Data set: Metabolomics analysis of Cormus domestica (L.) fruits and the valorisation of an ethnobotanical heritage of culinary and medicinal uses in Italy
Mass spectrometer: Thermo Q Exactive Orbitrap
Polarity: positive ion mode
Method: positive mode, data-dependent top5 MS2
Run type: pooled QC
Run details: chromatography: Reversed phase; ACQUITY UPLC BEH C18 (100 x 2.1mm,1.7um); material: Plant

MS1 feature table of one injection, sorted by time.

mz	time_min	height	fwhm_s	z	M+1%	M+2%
205.0047	13.10	3.9e6	12	-	-	-
296.8734	13.10	3.4e6	10	-	-	-
131.9749	13.10	3.1e6	15	-	-	-
204.9690	13.10	2.6e6	12	-	-	-
128.9886	13.10	2.4e6	11	-	-	-
108.9259	13.10	2.2e6	11	-	-	-
179.9778	13.10	1.3e6	14	-	-	-
335.9032	13.10	1.3e6	7	-	-	-
110.9781	13.10	1.3e6	12	-	-	-
186.9941	13.10	1.3e6	12	-	-	-
186.9811	13.10	1.2e6	14	-	-	-
190.9893	13.10	1.1e6	11	-	-	-
292.9849	13.10	1.0e6	11	-	-	-
364.8606	13.10	1.0e6	7	-	-	-
112.9215	13.10	9.5e5	11	-	-	-
124.9721	13.10	9.3e5	15	-	-	-
462.7921	13.10	9.0e5	7	-	-	-
210.9363	13.10	8.6e5	15	-	-	-
99.9604	13.10	8.2e5	12	-	-	-
392.8098	13.10	8.0e5	6	-	-	-
95.9544	13.10	7.9e5	12	-	-	-
185.0311	13.10	6.8e5	9	-	-	-
341.8956	13.10	6.3e5	7	-	-	-
406.7899	13.10	6.3e5	4	-	-	-
112.0068	13.10	6.2e5	15	-	-	-
155.0291	13.11	5.0e6	10	-	-	-
332.8950	13.11	4.5e6	10	1	24	37
100.9581	13.11	3.7e6	11	-	-	-
159.9820	13.11	3.1e6	12	-	-	-
294.8765	13.11	3.1e6	8	-	-	-
298.8714	13.11	2.9e6	9	-	-	-
168.9471	13.11	2.8e6	11	-	-	-
207.0014	13.11	2.5e6	12	-	-	-
286.8823	13.11	1.9e6	10	-	-	-
123.9825	13.11	1.7e6	17	-	-	-
107.9596	13.11	1.7e6	11	-	-	-
300.8690	13.11	1.4e6	9	-	-	-
320.9052	13.11	1.3e6	9	-	-	-
339.8982	13.11	1.2e6	9	-	-	-
110.9228	13.11	1.2e6	12	-	-	-
305.9345	13.11	1.0e6	11	-	-	-
169.9601	13.11	1.0e6	11	-	-	-
424.8341	13.11	9.3e5	7	-	-	-
119.9820	13.11	9.1e5	18	-	-	-
188.9908	13.11	8.9e5	11	-	-	-
288.9557	13.11	8.7e5	11	-	-	-
116.9717	13.11	8.7e5	16	-	-	-
112.9749	13.11	7.1e5	11	-	-	-
464.7904	13.11	7.0e5	7	-	-	-
106.9635	13.11	6.7e5	15	-	-	-
907.7695	13.11	6.3e5	12	-	-	-
123.0030	13.11	6.3e5	7	-	-	-
212.9351	13.11	6.3e5	14	-	-	-
184.9952	13.11	6.0e5	19	-	-	-
290.9542	13.11	5.8e5	10	-	-	-
192.0081	13.13	3.6e6	13	-	-	-
116.1068	13.13	3.1e6	21	-	-	-
149.0231	13.13	2.7e6	20	-	-	-
105.9628	13.13	2.7e6	12	-	-	-
429.2395	13.13	1.9e6	14	1	37	-
259.0660	13.13	1.8e6	20	-	-	-
290.9862	13.13	1.3e6	14	-	-	-
337.8998	13.13	1.3e6	9	-	-	-
178.9103	13.13	1.2e6	19	-	-	-
205.0857	13.13	9.0e5	8	-	-	-
178.9996	13.13	7.8e5	18	-	-	-
366.8586	13.13	7.7e5	7	-	-	-
318.8554	13.13	7.2e5	5	-	-	-
172.9897	13.13	6.8e5	5	-	-	-
280.1620	13.13	6.7e5	8	-	-	-
146.0026	13.13	6.3e5	13	-	-	-
85.9628	13.13	5.8e5	14	-	-	-
643.5263	13.14	6.0e6	9	1	48	14
177.9773	13.14	2.6e6	12	-	-	-
659.5000	13.14	2.5e6	4	1	43	-
318.9085	13.14	2.1e6	11	-	-	-
192.9793	13.14	1.2e6	20	-	-	-
174.9674	13.14	1.1e6	12	-	-	-
322.9043	13.14	1.1e6	11	-	-	-
288.8790	13.14	1.0e6	9	-	-	-
171.9890	13.14	8.5e5	27	-	-	-
304.2995	13.14	8.3e5	6	-	-	-
111.0204	13.14	7.5e5	17	-	-	-
174.9879	13.14	6.4e5	21	-	-	-
174.1849	13.14	6.3e5	89	-	-	-
254.9324	13.14	6.2e5	11	-	-	-
164.0011	13.14	5.8e5	17	-	-	-
133.9586	13.14	5.8e5	25	-	-	-
127.0343	13.15	4.0e6	10	-	-	-
647.4579	13.15	1.8e6	5	1	48	-
262.9158	13.15	1.6e6	13	-	-	-
409.2708	13.15	1.5e6	14	-	-	-
317.1145	13.15	1.3e6	14	-	-	-
172.9428	13.15	1.0e6	10	-	-	-
290.8781	13.15	9.1e5	10	-	-	-
98.9611	13.15	7.6e5	14	-	-	-
685.4138	13.15	7.4e5	3	-	-	-
585.3543	13.15	6.5e5	13	-	-	-
133.9614	13.15	5.7e5	19	-	-	-
154.9678	13.15	5.7e5	8	-	-	-
288.9893	13.16	2.2e6	13	-	-	-
121.0437	13.16	1.0e6	8	-	-	-
905.7546	13.16	8.3e5	7	1	68	-
304.8933	13.16	6.2e5	5	-	-	-
149.0024	13.18	5.6e6	26	-	-	-
135.0230	13.18	2.7e6	10	-	-	-
116.9910	13.18	1.4e6	12	-	-	-
181.0285	13.19	5.1e6	8	-	-	-
167.0492	13.19	3.6e6	8	-	-	-
172.9868	13.19	1.8e6	9	-	-	-
219.0261	13.19	1.2e6	12	-	-	-
197.0104	13.19	8.9e5	19	-	-	-
152.0077	13.19	8.7e5	5	-	-	-
146.9738	13.19	7.5e5	27	-	-	-
322.8664	13.19	5.9e5	5	-	-	-
149.0185	13.20	1.3e6	6	-	-	-
182.9019	13.20	7.5e5	16	-	-	-
318.8709	13.23	1.4e6	10	-	-	-
292.9074	13.23	1.4e6	10	-	-	-
116.9818	13.23	1.3e6	6	-	-	-
370.9233	13.23	1.1e6	5	-	-	-
294.9044	13.23	1.0e6	8	-	-	-
320.8687	13.23	8.7e5	12	-	-	-
152.0083	13.23	7.5e5	11	-	-	-
372.9204	13.23	7.1e5	5	-	-	-
196.9727	13.23	6.6e5	5	-	-	-
308.8798	13.23	5.4e5	5	-	-	-
162.9496	13.24	6.7e6	5	1	16	93
216.9992	13.24	5.2e6	5	-	-	-
249.0253	13.24	3.0e6	5	-	-	-
166.9455	13.24	1.9e6	6	-	-	-
130.9234	13.24	1.7e6	5	-	-	-
214.9892	13.24	1.7e6	5	-	-	-
132.9204	13.24	1.6e6	5	-	-	-
171.9498	13.24	1.3e6	5	-	-	-
166.0019	13.24	1.3e6	3	-	-	-
173.9470	13.24	1.0e6	5	-	-	-
194.9755	13.24	9.8e5	7	-	-	-
235.0096	13.24	9.1e5	4	-	-	-
238.9558	13.24	8.3e5	3	-	-	-
168.9423	13.24	8.1e5	5	-	-	-
316.8737	13.24	7.7e5	8	-	-	-
134.9193	13.24	5.7e5	3	-	-	-
315.8744	13.24	5.5e5	3	-	-	-
154.9554	13.25	2.2e6	3	-	-	-
156.9541	13.25	1.6e6	4	-	-	-
161.9501	13.25	1.2e6	2	-	-	-
138.9831	13.25	8.9e5	6	-	-	-
163.9479	13.25	6.4e5	4	-	-	-
143.0332	13.27	6.8e5	4	-	-	-
180.9791	13.28	3.8e6	9	-	-	-
143.9985	13.28	3.0e6	12	-	-	-
162.9888	13.28	2.6e6	20	-	-	-
176.0246	13.28	1.3e6	10	-	-	-
154.9761	13.28	1.2e6	7	-	-	-
199.9737	13.28	6.7e5	6	-	-	-
249.8780	13.28	6.1e5	5	-	-	-
160.9528	13.28	5.9e5	21	-	-	-
141.9509	13.29	6.8e6	8	-	-	-
96.9532	13.29	3.8e6	9	-	-	-
269.9105	13.29	3.3e6	7	-	-	-
148.9530	13.29	3.1e6	14	-	-	-
153.0335	13.29	3.0e6	25	-	-	-
103.9553	13.29	3.0e6	11	-	-	-
182.9774	13.29	1.8e6	9	-	-	-
271.9086	13.29	1.6e6	7	-	-	-
310.9243	13.29	1.5e6	5	-	-	-
150.9512	13.29	1.5e6	14	-	-	-
293.8770	13.29	1.4e6	7	-	-	-
312.9225	13.29	1.3e6	5	-	-	-
105.9536	13.29	1.2e6	11	-	-	-
295.8745	13.29	1.2e6	7	-	-	-
325.9032	13.29	1.1e6	6	-	-	-
327.9005	13.29	1.0e6	7	-	-	-
244.8782	13.29	9.6e5	7	-	-	-
297.8726	13.29	8.6e5	9	-	-	-
247.8798	13.29	7.8e5	5	-	-	-
237.8841	13.29	7.2e5	8	-	-	-
100.9317	13.29	6.8e5	32	-	-	-
122.9611	13.29	6.2e5	9	-	-	-
301.9367	13.29	5.6e5	7	-	-	-
278.8984	13.29	5.5e5	5	-	-	-
112.9656	13.30	6.1e6	17	-	-	-
157.9776	13.30	2.3e6	20	-	-	-
160.0053	13.30	2.3e6	24	-	-	-
165.9846	13.30	1.1e6	25	-	-	-
287.9897	13.30	1.1e6	9	-	-	-
159.9615	13.30	9.5e5	25	-	-	-
161.9139	13.30	7.8e5	9	-	-	-
266.9245	13.30	7.7e5	5	-	-	-
252.9089	13.30	6.2e5	8	-	-	-
298.9070	13.30	6.1e5	5	-	-	-
296.9091	13.30	5.6e5	6	-	-	-
127.9791	13.32	4.7e6	35	-	-	-
114.9639	13.32	2.9e6	17	-	-	-
140.0680	13.32	2.3e6	14	-	-	-
157.9633	13.32	2.0e6	25	-	-	-
130.9627	13.32	1.4e6	27	-	-	-
219.0262	13.32	1.4e6	13	-	-	-
156.0418	13.32	1.3e6	10	-	-	-
88.9682	13.32	9.7e5	26	-	-	-
190.0037	13.32	8.3e5	12	-	-	-
86.9528	13.32	7.2e5	33	-	-	-
280.9952	13.33	1.3e6	17	-	-	-
182.0233	13.34	1.2e6	12	1	17	-
167.0311	13.34	6.0e5	24	-	-	-
115.0387	13.36	1.4e6	7	-	-	-
120.9944	13.36	6.7e5	20	-	-	-
198.0970	13.37	3.0e6	37	-	-	-
160.9898	13.37	1.0e6	15	-	-	-
284.9997	13.38	6.7e5	23	-	-	-
149.9972	13.40	1.1e6	15	-	-	-
115.0388	13.41	1.6e6	3	-	-	-
168.0077	13.41	6.6e5	19	-	-	-
175.9883	13.42	2.1e6	25	-	-	-
161.9811	13.45	1.6e6	34	-	-	-
119.9867	13.45	9.3e5	18	-	-	-
143.0336	13.46	1.9e6	10	-	-	-
171.0332	13.48	2.1e6	31	-	-	-
172.0323	13.48	1.9e6	31	-	-	-
145.9897	13.48	1.5e6	36	-	-	-
191.9717	13.48	1.4e6	43	-	-	-
174.0285	13.48	1.4e6	32	1	15	-
184.9886	13.48	9.8e5	41	-	-	-
104.9632	13.50	5.5e6	40	-	-	-
143.0336	13.50	1.7e6	3	-	-	-
90.9765	13.55	1.8e6	3	-	-	-
150.9686	13.57	6.1e6	52	-	-	-
178.9635	13.57	7.2e5	38	-	-	-
143.0337	13.66	2.0e6	9	-	-	-
143.0337	13.82	2.2e6	9	-	-	-
125.9860	13.89	1.1e6	6	-	-	-
271.2629	14.04	2.0e6	50	1	18	-
297.2786	14.04	8.0e5	68	-	-	-
299.2943	14.05	1.2e6	51	1	21	-
102.9701	14.09	3.6e6	43	-	-	-
143.0337	14.09	2.2e6	16	-	-	-
130.9817	14.22	9.4e5	47	-	-	-
148.9756	14.23	1.0e6	44	-	-	-
102.9701	14.27	3.8e6	16	-	-	-
120.9807	14.27	1.9e6	54	-	-	-
158.9628	14.27	1.4e6	5	-	-	-
148.9756	14.27	1.0e6	11	-	-	-
120.9806	14.45	1.8e6	6	-	-	-
102.9701	14.61	3.0e6	3	-	-	-
148.9756	14.64	7.4e5	11	-	-	-
125.9861	14.69	2.0e6	39	-	-	-
125.9861	14.91	2.0e6	7	-	-	-
102.9701	14.93	2.9e6	10	-	-	-
